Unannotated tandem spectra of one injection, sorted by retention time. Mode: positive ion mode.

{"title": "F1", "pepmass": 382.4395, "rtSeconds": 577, "peaks": [[86.0956,0.04],[104.1083,0.04],[124.9993,0.12],[184.0722,1.00],[185.0746,0.09],[236.2368,0.67],[237.2403,0.13],[340.3661,0.04],[382.4417,0.48]]}

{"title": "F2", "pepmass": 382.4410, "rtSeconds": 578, "peaks": [[86.0976,0.11],[124.9989,0.12],[184.0734,1.00],[185.0766,0.10],[236.2377,0.83],[237.2431,0.16],[264.2703,0.04],[265.2664,0.04],[297.1460,0.03],[340.3549,0.06],[382.4420,0.49]]}

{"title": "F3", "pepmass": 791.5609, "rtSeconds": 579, "peaks": [[184.0733,1.00],[185.0769,0.09],[186.0749,0.05],[267.2688,0.02],[339.2919,0.04],[341.3036,0.04],[352.2850,0.04],[491.4112,0.02],[603.5362,0.08],[604.5397,0.07],[605.5505,0.64],[606.5538,0.23],[607.5582,0.07],[789.6479,0.04]]}

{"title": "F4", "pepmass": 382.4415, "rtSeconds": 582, "peaks": [[86.0993,0.07],[124.9999,0.20],[184.0729,1.00],[185.0771,0.09],[236.2372,0.83],[237.2404,0.12],[264.2646,0.07],[340.3571,0.05],[382.4410,0.58]]}

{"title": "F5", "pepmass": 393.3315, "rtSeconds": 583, "peaks": [[86.0963,0.06],[124.9998,0.18],[149.0227,0.13],[184.0736,1.00],[185.0746,0.11],[236.2382,0.20],[237.2417,0.10],[262.2538,0.22],[263.2554,0.06],[264.2664,0.20],[265.2694,0.05]]}

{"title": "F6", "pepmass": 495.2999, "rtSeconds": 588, "peaks": [[494.5663,1.00],[495.3006,0.11],[495.5695,0.39]]}

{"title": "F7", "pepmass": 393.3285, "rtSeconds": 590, "peaks": [[86.0962,0.07],[124.9979,0.07],[149.0216,0.08],[184.0733,1.00],[185.0723,0.07],[236.2372,0.26],[237.2374,0.06],[250.2541,0.08],[262.2536,0.17],[263.2565,0.05],[264.2686,0.21]]}

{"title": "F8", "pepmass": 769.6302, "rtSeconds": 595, "peaks": [[184.0730,1.00],[185.0754,0.03],[769.6321,0.30]]}

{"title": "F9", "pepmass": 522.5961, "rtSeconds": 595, "peaks": [[270.3129,0.05],[520.5751,0.04],[522.5981,1.00]]}

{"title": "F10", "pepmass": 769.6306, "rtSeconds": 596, "peaks": [[125.0007,0.02],[184.0729,1.00],[185.0747,0.03],[769.6305,0.33]]}

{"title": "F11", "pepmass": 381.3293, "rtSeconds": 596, "peaks": [[95.0893,0.05],[124.9974,0.11],[184.0730,1.00],[236.2373,0.39],[237.2395,0.05]]}

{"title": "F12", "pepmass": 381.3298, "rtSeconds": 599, "peaks": [[125.0003,0.12],[184.0737,1.00],[185.0713,0.05],[236.2347,0.30],[237.2432,0.04],[297.1467,0.04]]}

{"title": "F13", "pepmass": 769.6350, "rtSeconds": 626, "peaks": [[184.0726,1.00],[185.0765,0.07],[465.3946,0.04],[467.4109,0.02],[487.3723,0.03],[769.6321,0.44]]}

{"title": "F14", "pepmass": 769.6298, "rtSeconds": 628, "peaks": [[184.0728,1.00],[185.0770,0.07],[186.0782,0.02],[264.2644,0.02],[465.3943,0.03],[487.3720,0.03],[491.4129,0.02],[597.4891,0.02],[769.6289,0.55]]}

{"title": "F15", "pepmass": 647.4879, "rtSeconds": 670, "peaks": [[293.2101,0.15],[355.2849,0.13],[559.4363,0.06],[560.4384,0.05],[647.4866,1.00]]}

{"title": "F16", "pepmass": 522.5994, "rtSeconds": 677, "peaks": [[264.2691,0.06],[522.6007,1.00]]}

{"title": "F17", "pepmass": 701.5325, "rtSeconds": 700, "peaks": [[293.2096,0.09],[419.2660,0.05],[613.4791,0.04],[701.5342,1.00]]}

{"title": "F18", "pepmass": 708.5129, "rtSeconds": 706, "peaks": [[439.2047,0.12],[440.2086,0.04],[495.2652,0.72],[496.2719,0.30],[497.2742,0.04],[551.3284,0.83],[552.3308,0.36],[553.3399,0.05],[607.2942,0.02],[607.3926,0.98],[608.3942,0.43],[609.3953,0.10],[663.4546,1.00],[664.4596,0.50],[665.4672,0.09],[708.5128,0.02]]}

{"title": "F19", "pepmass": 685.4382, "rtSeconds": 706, "peaks": [[608.3963,0.01],[685.4356,1.00]]}

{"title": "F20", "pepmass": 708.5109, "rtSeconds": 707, "peaks": [[439.2032,0.10],[440.2076,0.03],[495.2660,0.79],[496.2691,0.25],[497.2709,0.04],[551.3280,0.95],[552.3317,0.35],[553.3334,0.07],[607.3911,1.00],[608.3947,0.47],[609.3970,0.10],[663.4537,0.87],[664.4573,0.41],[665.4611,0.09]]}

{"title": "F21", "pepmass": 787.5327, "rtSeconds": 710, "peaks": [[123.0930,0.05],[124.0853,0.30],[125.0813,0.10],[146.9822,0.04],[184.0732,1.00],[185.0774,0.04],[495.2707,0.06],[551.3253,0.10],[552.3272,0.03],[607.3907,0.08],[608.3974,0.04],[663.4521,0.08],[664.4599,0.03],[785.5997,0.03]]}

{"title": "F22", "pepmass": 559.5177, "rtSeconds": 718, "peaks": [[557.4366,0.12],[559.5176,1.00]]}

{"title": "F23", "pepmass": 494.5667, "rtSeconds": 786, "peaks": [[270.3062,0.03],[492.5488,0.04],[494.5658,1.00]]}

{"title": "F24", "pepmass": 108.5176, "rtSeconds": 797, "peaks": [[55.9369,0.08],[57.9376,0.43],[72.9370,0.24],[74.9379,0.08],[87.0047,0.29],[88.0039,0.20],[88.9513,0.12],[90.9469,0.50],[92.9473,0.09],[96.0107,0.19],[96.9900,0.08],[97.0089,0.36],[99.9473,1.00],[101.9481,0.24],[102.9559,0.17],[106.0175,0.13]]}

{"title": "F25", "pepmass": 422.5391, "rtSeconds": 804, "peaks": [[116.9897,0.11],[131.0009,0.68],[149.0115,1.00],[167.0242,0.30],[274.9101,0.13],[297.9795,0.11],[393.9664,0.15]]}

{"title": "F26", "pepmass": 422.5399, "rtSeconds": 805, "peaks": [[98.9746,0.27],[100.9923,0.19],[112.9922,0.23],[130.9994,0.56],[149.0119,1.00],[167.0225,0.61],[413.9776,0.25]]}

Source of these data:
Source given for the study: food metagenome
Mass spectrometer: maXis
Preparation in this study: Food samples extracted and analysed by untargeted LC-MS/MS on a Bruker maXis qTOF; injection volume and dilution vary between runs.
Run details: material: Milk_cows_fluid_whole
Study: Qemistree Food data set with inputs
